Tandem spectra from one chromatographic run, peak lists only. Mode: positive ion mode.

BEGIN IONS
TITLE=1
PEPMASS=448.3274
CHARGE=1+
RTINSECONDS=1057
81.0703 1
152.0567 15
166.0723 100
172.0964 2
184.0733 3
448.3287 42
END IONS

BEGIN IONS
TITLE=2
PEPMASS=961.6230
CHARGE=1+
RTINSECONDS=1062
71.0863 2
81.0707 1
83.0860 2
85.1018 1
95.0857 3
97.1012 2
155.0107 2
184.0734 9
198.0533 2
265.2528 4
285.2793 2
308.2946 12
309.2998 1
310.3097 1
339.2892 95
340.2931 8
341.3048 100
419.2545 3
END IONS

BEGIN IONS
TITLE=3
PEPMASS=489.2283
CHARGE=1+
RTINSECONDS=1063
83.0858 2
92.0372 10
136.9308 11
154.9413 16
172.9527 14
184.0732 12
192.9579 5
210.9680 23
228.9784 15
238.9627 3
329.8811 3
335.2250 23
353.2368 15
362.1818 2
415.1914 9
433.2004 6
471.2179 46
489.2285 100
END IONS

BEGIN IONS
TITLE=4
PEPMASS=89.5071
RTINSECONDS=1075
55.9352 10
65.9930 3
66.0660 2
71.9299 4
71.9409 2
72.0814 2
72.9377 46
74.9981 13
77.9994 28
84.0033 2
87.0046 100
END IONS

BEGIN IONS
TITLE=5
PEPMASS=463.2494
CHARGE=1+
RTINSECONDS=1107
57.0706 1
58.9263 1
86.0971 2
116.1014 2
136.9310 17
154.9417 26
172.9523 29
184.0734 5
190.9629 5
192.9575 2
210.9671 6
228.9787 5
331.8889 2
407.2177 2
445.2382 31
463.2493 100
END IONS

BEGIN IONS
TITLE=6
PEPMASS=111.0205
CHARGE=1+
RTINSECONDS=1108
55.0550 5
57.9356 2
69.0705 7
77.9994 1
78.9994 7
83.0497 2
87.0046 5
88.0047 100
93.0703 2
97.0099 36
106.0151 1
END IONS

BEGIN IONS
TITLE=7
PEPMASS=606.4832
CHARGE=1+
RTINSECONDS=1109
70.0523 4
87.0458 4
149.0332 4
184.0734 31
199.1087 7
300.9432 5
501.4415 28
503.4558 9
518.4673 42
550.3244 5
560.4774 22
564.4724 26
588.4708 7
596.4532 6
606.4838 100
END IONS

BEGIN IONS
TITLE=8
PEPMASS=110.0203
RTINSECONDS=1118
55.9352 1
68.0583 1
68.9940 1
72.9377 3
74.9980 1
77.9993 32
87.0045 100
90.9481 5
96.0098 8
END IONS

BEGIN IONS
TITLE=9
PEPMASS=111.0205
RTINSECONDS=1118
55.0550 5
57.9354 2
69.0705 7
77.9993 2
78.9994 8
83.0497 1
87.0046 7
88.0047 100
93.0704 2
97.0099 34
98.9615 1
END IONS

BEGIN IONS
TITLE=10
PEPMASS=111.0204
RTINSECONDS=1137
55.0550 4
57.9355 2
69.0706 7
77.9994 2
78.9994 10
83.0495 1
87.0046 6
88.0047 100
93.0703 2
97.0099 36
98.9614 1
106.0147 2
END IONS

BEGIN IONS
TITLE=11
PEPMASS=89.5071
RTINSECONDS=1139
52.0715 1
55.9352 11
62.0696 1
65.9929 2
71.9300 3
71.9410 3
72.0817 2
72.9377 44
73.9378 2
74.9982 14
77.9993 21
84.0034 4
87.0046 100
END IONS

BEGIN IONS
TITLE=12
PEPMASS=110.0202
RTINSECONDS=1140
72.9377 4
77.9993 30
87.0045 100
90.9481 5
96.0097 7
END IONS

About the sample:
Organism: Caenorhabditis elegans
Instrument: Q Exactive HF
Material: worm body (endo-metabolome)
Genotype: wild type (N2)
Method: MS2 acquisition: top5
Study: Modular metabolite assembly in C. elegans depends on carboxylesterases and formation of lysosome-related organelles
